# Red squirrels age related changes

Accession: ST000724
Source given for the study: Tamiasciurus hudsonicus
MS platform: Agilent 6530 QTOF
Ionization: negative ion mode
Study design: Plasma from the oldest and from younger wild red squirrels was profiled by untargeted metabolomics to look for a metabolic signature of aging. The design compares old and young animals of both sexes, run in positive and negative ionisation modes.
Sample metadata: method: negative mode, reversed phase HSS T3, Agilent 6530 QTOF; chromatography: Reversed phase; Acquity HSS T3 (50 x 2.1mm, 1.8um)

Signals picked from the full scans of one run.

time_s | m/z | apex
28 | 164.927 | 1.1e4
28 | 242.943 | 6.0e3
28 | 166.924 | 3.4e3
28 | 150.947 | 2.0e3
29 | 294.887 | 6.8e3
29 | 148.950 | 3.7e3
29 | 296.884 | 2.5e3
29 | 215.868 | 2.3e3
29 | 225.898 | 1.5e3
29 | 278.908 | 1.0e4
29 | 408.869 | 8.2e3
29 | 392.891 | 6.7e3
29 | 130.967 | 6.2e3
29 | 178.949 | 3.2e3
29 | 568.820 | 1.9e3
30 | 808.768 | 9.9e3
30 | 694.787 | 6.3e3
30 | 522.853 | 5.8e3
30 | 652.811 | 4.2e3
30 | 824.748 | 4.1e3
30 | 308.907 | 3.8e3
30 | 552.844 | 3.6e3
30 | 394.890 | 3.0e3
30 | 438.866 | 2.9e3
30 | 613.830 | 2.6e3
30 | 671.821 | 2.2e3
30 | 665.826 | 2.1e3
30 | 980.744 | 1.8e3
30 | 743.790 | 1.7e3
30 | 634.840 | 4.8e3
30 | 422.888 | 4.5e3
30 | 506.874 | 4.4e3
30 | 906.766 | 4.4e3
30 | 922.748 | 4.0e3
30 | 292.931 | 3.7e3
30 | 504.882 | 3.4e3
30 | 650.826 | 3.4e3
30 | 785.798 | 3.3e3
30 | 779.805 | 3.3e3
30 | 892.784 | 3.2e3
30 | 728.811 | 2.8e3
30 | 795.786 | 2.6e3
30 | 780.799 | 2.6e3
30 | 719.824 | 2.4e3
30 | 796.784 | 2.4e3
30 | 972.752 | 2.4e3
30 | 800.779 | 2.2e3
30 | 842.292 | 2.2e3
30 | 721.322 | 2.2e3
30 | 524.846 | 2.2e3
30 | 777.313 | 2.1e3
30 | 843.789 | 2.1e3
30 | 910.758 | 1.9e3
30 | 851.281 | 1.9e3
30 | 914.755 | 1.9e3
30 | 850.284 | 1.7e3
30 | 858.267 | 1.7e3
30 | 731.803 | 1.5e3
31 | 776.812 | 9.1e3
31 | 388.938 | 8.0e3
31 | 387.941 | 7.2e3
31 | 646.854 | 5.0e3
31 | 406.912 | 4.4e3
31 | 620.854 | 3.9e3
31 | 648.851 | 3.5e3
31 | 761.833 | 3.5e3
31 | 760.835 | 3.4e3
31 | 647.855 | 3.4e3
31 | 891.794 | 3.2e3
31 | 890.789 | 2.5e3
31 | 778.311 | 2.3e3
31 | 376.915 | 2.3e3
31 | 619.859 | 2.3e3
31 | 266.927 | 1.9e3
31 | 835.300 | 1.9e3
31 | 957.269 | 1.5e3
31 | 616.840 | 1.1e4
31 | 600.861 | 1.0e4
31 | 602.865 | 4.1e3
31 | 276.956 | 3.7e3
31 | 246.960 | 2.6e3
32 | 114.989 | 1.1e4
32 | 472.906 | 6.8e3
32 | 502.859 | 6.7e3
32 | 668.848 | 6.3e3
32 | 638.835 | 5.4e3
32 | 706.825 | 3.9e3
32 | 624.862 | 3.3e3
32 | 454.926 | 2.9e3
32 | 754.825 | 2.0e3
32 | 822.809 | 1.8e3
32 | 508.876 | 1.1e4
32 | 644.852 | 9.3e3
32 | 712.838 | 7.2e3
32 | 690.845 | 6.8e3
32 | 630.877 | 4.1e3
32 | 828.821 | 2.6e3
32 | 796.817 | 2.2e3
32 | 592.842 | 2.0e3
33 | 666.843 | 6.6e3
